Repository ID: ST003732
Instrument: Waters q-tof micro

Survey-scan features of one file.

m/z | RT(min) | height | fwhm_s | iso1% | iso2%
873.691 | 7.29 | 3.7e3 | 7 | - | -
889.665 | 7.29 | 1.9e3 | 1 | 62 | 22
778.690 | 7.29 | 1.5e3 | 2 | - | -
899.746 | 7.29 | 1.5e3 | 2 | - | -
864.676 | 7.29 | 1.9e3 | 2 | - | -
869.742 | 7.30 | 3.0e3 | 9 | - | -
890.751 | 7.30 | 2.3e3 | 3 | 80 | -
920.774 | 7.30 | 1.8e3 | 3 | - | -
326.379 | 7.30 | 1.5e3 | 7 | - | -
847.681 | 7.30 | 2.9e3 | 4 | - | -
970.785 | 7.30 | 2.1e3 | 6 | 81 | -
750.697 | 7.30 | 1.8e3 | 2 | - | -
873.721 | 7.30 | 1.8e3 | 1 | - | -
873.656 | 7.30 | 1.5e3 | 2 | 45 | -
724.686 | 7.31 | 2.8e3 | 3 | 46 | -
821.663 | 7.31 | 2.5e3 | 2 | - | -
864.658 | 7.31 | 1.8e3 | 3 | - | -
844.749 | 7.31 | 1.6e3 | 2 | - | -
816.707 | 7.31 | 4.2e3 | 2 | 64 | -
978.787 | 7.31 | 3.2e3 | 3 | 70 | -
924.726 | 7.31 | 1.6e3 | 1 | - | -
822.680 | 7.31 | 1.4e3 | 1 | - | -
965.702 | 7.31 | 1.4e3 | 3 | 81 | -
837.638 | 7.32 | 2.9e3 | 3 | 56 | -
729.638 | 7.32 | 2.4e3 | 3 | 41 | -
721.497 | 7.32 | 2.0e3 | 2 | - | -
857.723 | 7.32 | 1.6e3 | 4 | - | -
745.616 | 7.32 | 1.5e3 | 3 | - | -
1054.817 | 7.32 | 1.5e3 | 4 | 77 | -
925.745 | 7.33 | 3.1e3 | 2 | - | -
708.508 | 7.33 | 2.0e3 | 11 | - | -
1058.854 | 7.33 | 8.5e3 | 4 | 72 | 27
924.738 | 7.34 | 3.7e3 | 2 | - | -
889.672 | 7.34 | 2.8e3 | 3 | - | -
935.789 | 7.34 | 2.0e3 | 2 | - | -
916.687 | 7.34 | 1.8e3 | 5 | - | -
961.791 | 7.34 | 1.4e3 | 1 | - | -
843.734 | 7.34 | 1.9e3 | 3 | - | -
890.662 | 7.34 | 1.7e3 | 3 | 66 | -
897.770 | 7.35 | 1.7e3 | 1 | - | -
900.730 | 7.35 | 1.4e3 | 3 | - | -
1018.739 | 7.36 | 1.8e3 | 3 | - | -
890.676 | 7.36 | 1.7e3 | 7 | 63 | -
1001.760 | 7.36 | 1.9e3 | 3 | 97 | -
798.666 | 7.37 | 5.2e3 | 6 | - | -
996.804 | 7.37 | 3.9e3 | 3 | 79 | -
900.715 | 7.37 | 1.6e3 | 4 | - | -
1017.731 | 7.37 | 1.6e3 | 3 | - | -
813.638 | 7.37 | 8.9e3 | 6 | 56 | 20
367.333 | 7.37 | 2.0e3 | 2 | - | -
1017.714 | 7.37 | 1.8e3 | 1 | 93 | -
1012.814 | 7.37 | 1.6e3 | 3 | - | -
186.222 | 7.37 | 1.6e3 | 13 | - | -
1034.852 | 7.37 | 1.4e3 | 1 | - | -
862.715 | 7.37 | 1.4e3 | 2 | - | -
833.726 | 7.37 | 7.6e3 | 5 | 44 | -
822.754 | 7.37 | 1.5e3 | 1 | - | -
797.663 | 7.38 | 1.0e4 | 6 | - | -
941.705 | 7.38 | 2.2e3 | 4 | - | -
934.883 | 7.38 | 1.9e3 | 2 | 90 | 34
912.751 | 7.38 | 1.4e3 | 1 | - | -
828.749 | 7.38 | 1.5e3 | 2 | - | -
970.787 | 7.38 | 7.7e3 | 3 | 67 | -
834.728 | 7.38 | 3.7e3 | 3 | - | -
975.742 | 7.38 | 3.6e3 | 3 | 74 | 30
1134.886 | 7.38 | 2.8e3 | 2 | 73 | 24
992.715 | 7.38 | 2.6e3 | 2 | - | -
961.803 | 7.38 | 1.6e3 | 3 | - | -
971.786 | 7.39 | 4.7e3 | 3 | - | -
991.715 | 7.39 | 4.3e3 | 3 | 66 | -
842.719 | 7.39 | 1.6e3 | 3 | - | -
807.719 | 7.39 | 7.5e3 | 4 | 56 | 21
1084.868 | 7.39 | 3.7e3 | 6 | - | -
1011.813 | 7.39 | 1.8e3 | 3 | - | -
722.511 | 7.39 | 1.5e3 | 3 | - | -
799.670 | 7.39 | 1.7e3 | 4 | - | -
977.764 | 7.39 | 1.5e3 | 5 | - | -
795.726 | 7.40 | 3.9e3 | 3 | 33 | -
781.700 | 7.40 | 3.1e3 | 4 | - | -
821.742 | 7.40 | 2.2e3 | 6 | 55 | -
745.630 | 7.40 | 5.8e3 | 3 | 62 | 11
1085.874 | 7.40 | 2.7e3 | 6 | 46 | -
820.762 | 7.40 | 1.7e3 | 2 | - | -
973.794 | 7.40 | 1.5e3 | 2 | - | -
1068.351 | 7.40 | 4.5e3 | 2 | 85 | 93
965.701 | 7.40 | 2.8e3 | 2 | 70 | -
902.754 | 7.40 | 1.9e3 | 2 | - | -
761.606 | 7.41 | 6.6e3 | 3 | 48 | 22
944.773 | 7.41 | 6.1e3 | 2 | 64 | -
949.722 | 7.41 | 1.9e3 | 2 | - | -
1110.879 | 7.41 | 1.8e3 | 5 | 95 | -
782.701 | 7.41 | 1.4e3 | 1 | - | -
818.724 | 7.41 | 1.2e4 | 8 | 65 | -
839.652 | 7.41 | 5.2e3 | 7 | 62 | 20
916.698 | 7.41 | 1.8e3 | 1 | - | -
631.473 | 7.41 | 1.8e3 | 1 | - | -
985.797 | 7.41 | 1.6e3 | 3 | 81 | -
854.761 | 7.41 | 1.4e3 | 4 | 66 | -
823.680 | 7.42 | 5.0e3 | 7 | 59 | 18
1018.819 | 7.42 | 1.4e3 | 3 | - | -
859.746 | 7.42 | 4.1e3 | 5 | 77 | -
820.733 | 7.43 | 4.9e3 | 6 | 36 | -
964.780 | 7.43 | 2.7e3 | 3 | - | -
995.833 | 7.43 | 2.7e3 | 3 | - | -
990.789 | 7.43 | 2.0e3 | 4 | 91 | -
970.816 | 7.44 | 5.7e3 | 3 | - | -
994.817 | 7.44 | 3.1e3 | 3 | - | -
549.485 | 7.44 | 3.1e3 | 2 | - | -
928.783 | 7.44 | 1.7e3 | 3 | - | -
887.725 | 7.44 | 1.5e3 | 3 | - | -
1021.855 | 7.44 | 1.5e3 | 2 | - | -
1056.839 | 7.44 | 7.2e3 | 3 | 71 | -
603.532 | 7.44 | 2.5e3 | 4 | 54 | -
996.818 | 7.44 | 2.3e3 | 1 | - | -
795.736 | 7.44 | 1.6e3 | 2 | - | -
936.771 | 7.44 | 1.5e3 | 1 | - | -
865.670 | 7.44 | 4.7e3 | 9 | - | -
1020.836 | 7.44 | 2.1e3 | 3 | - | -
872.759 | 7.45 | 3.5e3 | 2 | - | -
912.780 | 7.45 | 2.8e3 | 8 | - | -
631.469 | 7.45 | 2.5e3 | 5 | 47 | -
808.720 | 7.45 | 1.4e3 | 1 | - | -
867.673 | 7.45 | 1.5e3 | 8 | - | -
885.766 | 7.46 | 3.7e3 | 9 | 59 | -
886.760 | 7.46 | 2.5e3 | 2 | - | -
1118.890 | 7.46 | 2.0e3 | 3 | 96 | -
845.742 | 7.46 | 7.1e3 | 10 | - | -
941.701 | 7.46 | 6.7e3 | 6 | 66 | -
926.730 | 7.46 | 4.2e3 | 6 | 41 | -
813.631 | 7.46 | 2.1e3 | 1 | - | -
899.793 | 7.46 | 1.4e3 | 2 | 58 | -
602.523 | 7.47 | 2.2e3 | 5 | - | -
873.762 | 7.47 | 2.2e3 | 4 | - | -
915.686 | 7.47 | 8.0e3 | 3 | 59 | -
899.709 | 7.47 | 5.6e3 | 4 | 78 | -
860.760 | 7.47 | 1.7e3 | 3 | 44 | -
962.803 | 7.47 | 4.9e3 | 6 | - | -
840.650 | 7.47 | 2.1e3 | 4 | - | -
708.508 | 7.47 | 1.5e3 | 2 | - | -
935.783 | 7.48 | 5.7e3 | 3 | 76 | -
601.519 | 7.48 | 4.8e3 | 7 | - | -
924.790 | 7.48 | 2.3e3 | 2 | - | -
1019.742 | 7.48 | 1.6e3 | 2 | - | -
1085.883 | 7.48 | 1.5e3 | 2 | 32 | -
941.815 | 7.48 | 1.5e3 | 3 | - | -
846.743 | 7.48 | 4.8e3 | 7 | - | -
868.740 | 7.48 | 7.5e3 | 2 | 66 | -
998.818 | 7.48 | 3.6e3 | 4 | 79 | -
909.768 | 7.48 | 3.1e3 | 3 | 67 | -
915.793 | 7.48 | 3.0e3 | 2 | - | -
873.693 | 7.48 | 2.9e3 | 2 | 68 | -
995.823 | 7.48 | 1.5e3 | 2 | - | -
889.670 | 7.49 | 3.5e3 | 2 | 65 | -
790.558 | 7.49 | 2.5e3 | 12 | - | -
914.793 | 7.49 | 5.2e3 | 3 | 61 | -
993.731 | 7.49 | 3.8e3 | 4 | - | -
938.797 | 7.49 | 2.0e3 | 7 | - | -
916.777 | 7.49 | 3.6e3 | 3 | 56 | 20
1000.826 | 7.49 | 2.2e3 | 6 | 54 | -
1014.828 | 7.49 | 2.0e3 | 4 | - | -
754.688 | 7.49 | 1.7e3 | 4 | - | -
994.821 | 7.49 | 1.6e3 | 2 | - | -
708.514 | 7.49 | 1.5e3 | 4 | - | -
917.698 | 7.50 | 4.3e3 | 6 | 60 | -
977.762 | 7.50 | 3.6e3 | 4 | - | -
988.817 | 7.50 | 3.2e3 | 4 | - | -
970.800 | 7.50 | 2.1e3 | 2 | - | -
755.689 | 7.50 | 1.6e3 | 2 | - | -
972.802 | 7.50 | 8.6e3 | 5 | 89 | -
891.682 | 7.50 | 4.9e3 | 6 | 60 | 26
847.736 | 7.50 | 2.6e3 | 2 | - | -
603.537 | 7.50 | 2.0e3 | 2 | - | -
1013.830 | 7.51 | 2.3e3 | 4 | - | -
1024.841 | 7.51 | 1.8e3 | 2 | - | -
1006.820 | 7.51 | 1.7e3 | 4 | 68 | -
967.716 | 7.51 | 7.1e3 | 4 | 62 | 27
961.800 | 7.51 | 5.6e3 | 6 | - | -
911.781 | 7.51 | 3.7e3 | 7 | - | -
987.813 | 7.51 | 3.6e3 | 5 | - | -
994.738 | 7.51 | 2.9e3 | 3 | 50 | -
820.744 | 7.51 | 1.5e3 | 2 | - | -
916.796 | 7.51 | 1.4e3 | 2 | - | -
963.806 | 7.51 | 2.1e3 | 8 | - | -
925.727 | 7.52 | 5.8e3 | 7 | - | -
943.705 | 7.52 | 2.8e3 | 5 | 54 | -
886.769 | 7.52 | 2.4e3 | 4 | - | -
807.739 | 7.52 | 2.2e3 | 2 | - | -
926.769 | 7.52 | 1.9e3 | 1 | - | -
875.711 | 7.52 | 5.8e3 | 7 | 60 | 26
326.377 | 7.52 | 1.5e3 | 7 | - | -
919.705 | 7.52 | 1.5e3 | 3 | - | -
951.742 | 7.52 | 6.1e3 | 4 | 77 | 20
844.740 | 7.53 | 1.0e4 | 11 | - | -
1058.850 | 7.53 | 4.3e3 | 4 | 75 | -
721.508 | 7.53 | 3.2e3 | 5 | 48 | 16
866.673 | 7.53 | 2.5e3 | 7 | - | -
801.634 | 7.53 | 1.4e3 | 4 | - | -
849.698 | 7.53 | 5.7e3 | 4 | 52 | -
846.732 | 7.53 | 4.6e3 | 1 | - | -
688.602 | 7.53 | 2.7e3 | 2 | 58 | -
899.778 | 7.53 | 2.2e3 | 3 | - | -
873.768 | 7.53 | 2.1e3 | 4 | - | -
847.746 | 7.53 | 3.2e3 | 3 | - | -
709.529 | 7.53 | 2.5e3 | 2 | - | -
964.817 | 7.53 | 1.5e3 | 4 | - | -
821.730 | 7.53 | 1.4e3 | 3 | - | -
806.725 | 7.54 | 5.0e3 | 5 | 69 | -
693.563 | 7.54 | 2.9e3 | 2 | 57 | -
780.708 | 7.54 | 6.8e3 | 3 | 55 | 26
901.726 | 7.54 | 5.2e3 | 9 | 69 | 41
785.664 | 7.54 | 3.8e3 | 3 | 47 | 16
901.733 | 7.54 | 5.4e3 | 2 | 66 | -
811.677 | 7.54 | 2.8e3 | 4 | 60 | -
950.818 | 7.54 | 2.1e3 | 1 | 30 | -
963.823 | 7.54 | 2.1e3 | 3 | - | -
860.769 | 7.54 | 1.6e3 | 2 | 27 | -
1010.854 | 7.55 | 3.6e3 | 1 | - | -
888.778 | 7.55 | 3.3e3 | 2 | 53 | -
924.822 | 7.55 | 2.5e3 | 1 | - | -
925.805 | 7.55 | 1.5e3 | 3 | - | -
988.828 | 7.55 | 1.4e3 | 1 | - | -
889.774 | 7.55 | 1.7e3 | 2 | - | -
301.143 | 7.55 | 1.4e3 | 4 | - | -
1032.838 | 7.56 | 1.0e4 | 2 | 64 | -
754.693 | 7.56 | 3.5e3 | 3 | 55 | -
859.755 | 7.56 | 2.0e3 | 3 | - | -
832.737 | 7.56 | 3.2e3 | 6 | - | -
925.790 | 7.56 | 2.1e3 | 2 | - | -
703.614 | 7.56 | 1.5e3 | 2 | 42 | -
1034.853 | 7.57 | 1.2e4 | 2 | 54 | 24
338.342 | 7.57 | 3.5e3 | 11 | - | -
383.350 | 7.57 | 3.0e3 | 2 | 34 | -
1004.799 | 7.57 | 3.0e3 | 4 | - | -
820.736 | 7.57 | 1.5e3 | 4 | - | -
978.787 | 7.57 | 3.6e3 | 3 | 63 | 23
950.806 | 7.57 | 2.0e3 | 2 | 40 | -
903.746 | 7.57 | 1.5e3 | 1 | - | -
848.747 | 7.57 | 1.4e3 | 4 | - | -
149.024 | 7.57 | 5.1e3 | 51 | - | -
959.810 | 7.57 | 2.7e3 | 2 | - | -
698.660 | 7.57 | 1.8e3 | 2 | 46 | -
898.778 | 7.58 | 5.4e3 | 10 | - | -
998.818 | 7.58 | 3.6e3 | 5 | 86 | -
833.740 | 7.58 | 2.7e3 | 5 | - | -
663.455 | 7.58 | 1.1e4 | 12 | 46 | 12
979.775 | 7.58 | 2.0e3 | 6 | 42 | -
1005.810 | 7.58 | 1.8e3 | 5 | - | -
792.704 | 7.58 | 1.8e3 | 3 | 58 | -
1014.851 | 7.59 | 1.4e3 | 2 | 69 | -
387.381 | 7.61 | 1.6e3 | 3 | - | -
69.070 | 7.61 | 1.6e3 | 3 | - | -
229.195 | 7.61 | 1.0e4 | 3 | 18 | -
588.563 | 7.61 | 6.0e3 | 3 | - | -
201.164 | 7.61 | 5.3e3 | 3 | 13 | -
313.289 | 7.61 | 4.7e3 | 3 | - | -
285.258 | 7.61 | 4.6e3 | 3 | 26 | -
137.133 | 7.61 | 3.4e3 | 3 | - | -
81.070 | 7.61 | 3.3e3 | 3 | - | -
97.102 | 7.61 | 3.2e3 | 3 | - | -
107.086 | 7.61 | 2.2e3 | 3 | - | -
301.289 | 7.61 | 2.2e3 | 3 | - | -
231.211 | 7.61 | 2.0e3 | 3 | - | -
93.070 | 7.61 | 1.5e3 | 3 | - | -
219.211 | 7.61 | 1.2e4 | 3 | 23 | -
215.180 | 7.61 | 1.2e4 | 3 | 20 | -
273.258 | 7.61 | 1.0e4 | 3 | 25 | -
217.195 | 7.61 | 9.2e3 | 3 | 15 | -
247.242 | 7.61 | 9.1e3 | 3 | 22 | -
205.195 | 7.61 | 8.8e3 | 3 | 15 | -
109.101 | 7.61 | 8.5e3 | 3 | - | -
163.148 | 7.61 | 8.4e3 | 3 | 14 | -
179.180 | 7.61 | 6.4e3 | 3 | - | -
121.102 | 7.61 | 6.3e3 | 2 | 11 | -
369.663 | 7.61 | 6.2e3 | 2 | - | -
245.226 | 7.61 | 5.8e3 | 3 | 17 | -
95.086 | 7.61 | 5.8e3 | 3 | 8 | -
193.196 | 7.61 | 5.2e3 | 3 | 23 | -
151.149 | 7.61 | 4.1e3 | 3 | 18 | -
369.561 | 7.61 | 3.9e3 | 1 | - | -
207.211 | 7.61 | 3.8e3 | 2 | 13 | -
261.257 | 7.61 | 3.6e3 | 3 | 19 | -
111.117 | 7.61 | 3.6e3 | 3 | - | -
177.163 | 7.61 | 3.6e3 | 3 | 14 | -
271.242 | 7.61 | 3.1e3 | 3 | - | -
191.180 | 7.61 | 2.8e3 | 3 | 19 | -
235.242 | 7.61 | 2.4e3 | 3 | - | -
125.133 | 7.61 | 1.7e3 | 3 | - | -
105.070 | 7.61 | 1.6e3 | 3 | - | -
83.086 | 7.61 | 1.6e3 | 3 | - | -
159.117 | 7.61 | 1.5e3 | 3 | - | -
738.701 | 7.61 | 1.4e3 | 3 | - | -
123.117 | 7.62 | 6.4e3 | 3 | 9 | -
165.164 | 7.62 | 4.9e3 | 3 | 16 | -
386.378 | 7.62 | 4.3e3 | 3 | - | -
569.532 | 7.62 | 2.1e3 | 3 | 51 | -
1143.373 | 7.62 | 1.8e3 | 2 | 78 | -
187.148 | 7.62 | 1.7e3 | 3 | - | -
1176.007 | 7.62 | 1.5e3 | 2 | - | -
939.881 | 7.62 | 3.9e3 | 3 | - | -
737.696 | 7.62 | 1.7e3 | 1 | - | -
221.226 | 7.62 | 2.1e3 | 3 | - | -
119.085 | 7.62 | 1.9e3 | 3 | - | -
241.197 | 7.62 | 1.6e3 | 3 | - | -
133.102 | 7.63 | 3.5e3 | 3 | 14 | -
607.484 | 7.63 | 2.4e3 | 4 | - | -
858.755 | 7.63 | 2.2e3 | 8 | - | -
820.730 | 7.63 | 1.7e3 | 1 | - | -
1142.371 | 7.63 | 1.6e3 | 2 | - | -
846.744 | 7.63 | 3.3e3 | 1 | - | -
908.773 | 7.63 | 1.5e3 | 4 | 71 | -
697.597 | 7.63 | 1.7e3 | 2 | 68 | -
821.751 | 7.63 | 1.5e3 | 1 | - | -
719.575 | 7.64 | 9.7e3 | 2 | 53 | 16
806.724 | 7.64 | 2.3e3 | 2 | - | -
697.584 | 7.64 | 1.5e3 | 2 | - | -
1009.851 | 7.65 | 1.6e3 | 2 | - | -
884.764 | 7.65 | 2.1e3 | 4 | - | -
930.789 | 7.65 | 8.6e3 | 3 | 55 | 17
876.722 | 7.65 | 1.5e3 | 1 | - | -
998.823 | 7.67 | 2.3e3 | 4 | 65 | -
856.779 | 7.67 | 2.1e3 | 2 | 48 | -
875.706 | 7.67 | 2.0e3 | 3 | - | -
665.460 | 7.67 | 1.4e3 | 3 | - | -
859.768 | 7.67 | 1.7e3 | 4 | - | -
940.784 | 7.68 | 1.6e3 | 4 | - | -
726.699 | 7.68 | 1.6e3 | 3 | 54 | -
1156.076 | 7.68 | 2.3e3 | 1 | - | -
1034.855 | 7.68 | 2.1e3 | 4 | 71 | 36
577.518 | 7.69 | 4.4e3 | 3 | 32 | -
576.507 | 7.69 | 2.9e3 | 6 | - | -
858.757 | 7.69 | 2.9e3 | 4 | - | -
549.486 | 7.69 | 1.6e3 | 2 | - | -
843.679 | 7.69 | 1.5e3 | 3 | - | -
1112.905 | 7.70 | 1.8e3 | 1 | 87 | -
575.505 | 7.70 | 8.5e3 | 6 | - | -
601.521 | 7.70 | 2.7e3 | 6 | 45 | -
815.656 | 7.70 | 6.2e3 | 3 | 56 | 27
603.535 | 7.70 | 4.7e3 | 6 | 42 | -
972.810 | 7.70 | 3.5e3 | 3 | 84 | -
876.807 | 7.70 | 1.9e3 | 2 | - | -
917.699 | 7.70 | 1.7e3 | 2 | - | -
863.762 | 7.70 | 1.6e3 | 4 | - | -
1023.871 | 7.70 | 1.5e3 | 4 | - | -
837.767 | 7.70 | 1.5e3 | 2 | 40 | -
859.758 | 7.71 | 2.2e3 | 5 | - | -
1005.796 | 7.71 | 2.1e3 | 2 | - | -
773.665 | 7.71 | 1.0e4 | 2 | 46 | 13
1000.837 | 7.71 | 7.5e3 | 3 | 76 | -
809.742 | 7.71 | 3.9e3 | 2 | 56 | 14
789.640 | 7.71 | 3.6e3 | 2 | 48 | -
1086.886 | 7.71 | 2.0e3 | 3 | 63 | -
889.774 | 7.71 | 1.7e3 | 2 | - | -
939.804 | 7.71 | 1.6e3 | 2 | - | -
827.703 | 7.72 | 3.3e3 | 6 | - | -
913.824 | 7.72 | 2.9e3 | 2 | - | -
770.739 | 7.72 | 2.4e3 | 1 | - | -
915.798 | 7.72 | 1.9e3 | 2 | - | -
338.343 | 7.72 | 3.6e3 | 22 | - | -
887.785 | 7.72 | 9.0e3 | 7 | - | -
867.687 | 7.72 | 8.3e3 | 6 | 60 | -
996.836 | 7.72 | 7.3e3 | 3 | 63 | -
936.805 | 7.72 | 3.9e3 | 6 | - | -
790.562 | 7.72 | 1.9e3 | 23 | - | -
982.835 | 7.72 | 1.7e3 | 2 | - | -
960.807 | 7.72 | 1.5e3 | 1 | - | -
841.671 | 7.73 | 7.6e3 | 5 | 58 | 23
862.775 | 7.73 | 4.7e3 | 5 | - | -
915.746 | 7.73 | 1.9e3 | 2 | - | -
664.604 | 7.73 | 1.6e3 | 3 | - | -
1085.864 | 7.73 | 1.4e3 | 2 | 93 | -
970.822 | 7.73 | 1.1e4 | 3 | 73 | -
721.506 | 7.73 | 2.6e3 | 6 | - | -
889.794 | 7.73 | 2.2e3 | 5 | - | -
1084.879 | 7.73 | 1.6e3 | 2 | - | -
979.776 | 7.73 | 4.9e3 | 6 | 81 | -
927.815 | 7.73 | 1.8e3 | 2 | - | -
962.822 | 7.73 | 1.7e3 | 2 | - | -
876.796 | 7.74 | 2.3e3 | 3 | - | -
902.810 | 7.74 | 2.3e3 | 3 | - | -
549.492 | 7.74 | 1.4e3 | 2 | - | -
995.746 | 7.74 | 2.5e3 | 6 | 54 | -
1015.849 | 7.74 | 2.1e3 | 4 | - | -
383.367 | 7.74 | 1.7e3 | 2 | - | -
910.790 | 7.75 | 6.2e3 | 5 | 83 | -
915.803 | 7.75 | 2.6e3 | 4 | - | -
879.737 | 7.75 | 4.0e3 | 6 | - | -
869.693 | 7.75 | 2.2e3 | 3 | - | -
957.817 | 7.75 | 1.5e3 | 2 | - | -
1027.847 | 7.75 | 1.8e3 | 4 | - | -
893.704 | 7.76 | 1.0e4 | 9 | 61 | 28
969.735 | 7.76 | 8.0e3 | 3 | 66 | -
989.833 | 7.76 | 5.8e3 | 4 | 78 | -
884.772 | 7.76 | 5.6e3 | 3 | 65 | -
889.733 | 7.76 | 1.8e3 | 4 | 64 | -
1060.877 | 7.76 | 1.7e3 | 3 | - | -
963.817 | 7.76 | 1.1e4 | 3 | 70 | -
968.843 | 7.76 | 2.5e3 | 4 | - | -
880.735 | 7.76 | 1.7e3 | 2 | - | -
943.719 | 7.76 | 1.2e4 | 3 | 69 | -
1026.851 | 7.76 | 2.2e3 | 5 | 62 | 28
